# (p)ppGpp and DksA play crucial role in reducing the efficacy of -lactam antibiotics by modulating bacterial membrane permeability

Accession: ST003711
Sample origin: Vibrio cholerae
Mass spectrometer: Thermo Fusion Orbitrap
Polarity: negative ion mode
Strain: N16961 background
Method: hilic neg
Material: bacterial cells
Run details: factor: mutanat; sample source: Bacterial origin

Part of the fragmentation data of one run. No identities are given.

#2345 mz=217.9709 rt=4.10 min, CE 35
117.9281 125
117.0189 999
73.0291 660
61.9880 165

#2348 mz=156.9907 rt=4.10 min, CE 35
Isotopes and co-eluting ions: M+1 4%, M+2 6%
59.0135 999

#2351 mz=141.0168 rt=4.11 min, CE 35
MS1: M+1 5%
59.0135 999

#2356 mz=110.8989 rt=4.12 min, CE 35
73.8743 999
50.0812 881

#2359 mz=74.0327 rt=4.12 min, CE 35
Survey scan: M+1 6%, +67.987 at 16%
69.3499 860
63.0672 854
52.7369 999

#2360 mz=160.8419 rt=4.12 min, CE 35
160.8411 999
68.9314 267
59.0134 317
56.9605 279

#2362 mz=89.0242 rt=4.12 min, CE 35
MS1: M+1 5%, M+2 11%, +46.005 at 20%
89.0240 999
78.1034 398
54.0697 401
52.9588 406

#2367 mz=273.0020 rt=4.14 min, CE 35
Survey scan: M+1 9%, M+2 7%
117.0189 999
99.0084 71
73.0291 533

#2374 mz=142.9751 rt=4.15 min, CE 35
59.0135 999

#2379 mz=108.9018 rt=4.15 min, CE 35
74.5818 860
74.0605 999
54.6822 960
50.0398 950

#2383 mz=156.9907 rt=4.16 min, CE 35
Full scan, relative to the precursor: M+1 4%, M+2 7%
59.0135 999

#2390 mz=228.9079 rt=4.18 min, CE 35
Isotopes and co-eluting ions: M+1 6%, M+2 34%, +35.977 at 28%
206.2054 175
154.9747 999
144.1553 194
69.0288 184
63.0433 181
58.0087 179

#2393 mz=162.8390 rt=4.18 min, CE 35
162.8385 999
155.1748 242
120.0099 259
91.0549 385
85.9153 242
61.9878 388

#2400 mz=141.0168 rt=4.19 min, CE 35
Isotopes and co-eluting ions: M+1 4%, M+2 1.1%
59.0135 999

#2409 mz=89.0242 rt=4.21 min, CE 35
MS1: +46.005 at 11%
89.0238 999
71.6304 356
70.1215 331
64.1778 315
62.7443 316
60.2682 332
60.0710 337
50.8543 321
50.2817 329

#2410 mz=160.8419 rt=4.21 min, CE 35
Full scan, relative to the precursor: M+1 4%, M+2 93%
160.8417 999
103.2095 270
86.7764 314
68.8989 268
59.8552 346
59.0134 574
51.1279 293

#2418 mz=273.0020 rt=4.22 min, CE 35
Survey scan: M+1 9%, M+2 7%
117.0189 999
99.0084 67
73.0291 543

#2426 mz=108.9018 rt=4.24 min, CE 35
99.0783 833
95.4684 743
88.7818 999
65.4316 770
55.9096 772

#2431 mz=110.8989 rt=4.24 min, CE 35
108.0130 902
79.9844 772
67.0886 999

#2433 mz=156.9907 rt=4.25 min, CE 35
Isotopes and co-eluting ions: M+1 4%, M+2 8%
59.0135 999

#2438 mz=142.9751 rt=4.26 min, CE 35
59.0135 999

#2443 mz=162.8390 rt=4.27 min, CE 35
162.8389 999
113.0546 224
92.9457 202
91.0549 463
83.1112 217

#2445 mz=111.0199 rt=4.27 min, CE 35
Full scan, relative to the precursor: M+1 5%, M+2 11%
111.0194 999
104.9656 418
91.3427 358
85.5205 405
82.2930 441
64.2214 528
57.5359 369
51.5397 430

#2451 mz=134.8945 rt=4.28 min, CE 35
134.8942 999
107.0356 51
99.9253 481
59.0134 105

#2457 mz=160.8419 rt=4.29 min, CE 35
160.8414 999
148.8272 299
135.8901 286
59.0134 492
58.9826 284
53.0387 352

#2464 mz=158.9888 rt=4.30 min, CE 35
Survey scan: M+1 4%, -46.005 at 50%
61.0176 69
59.0135 999

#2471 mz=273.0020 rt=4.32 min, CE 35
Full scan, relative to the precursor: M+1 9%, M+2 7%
117.0189 999
99.0085 65
73.0291 538

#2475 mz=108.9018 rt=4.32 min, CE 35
98.0805 917
92.0637 999
88.9267 954
70.8792 987

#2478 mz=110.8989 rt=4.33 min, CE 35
88.8287 884
85.3141 924
77.5290 941
73.6931 909
69.7512 999
62.7339 909
61.8763 914
61.8745 897
58.7373 850
50.6546 909

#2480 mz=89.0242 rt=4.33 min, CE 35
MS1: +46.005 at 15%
89.0238 999
80.9964 405
72.2210 365
63.4259 380
58.3405 357
52.9827 358
52.6210 421
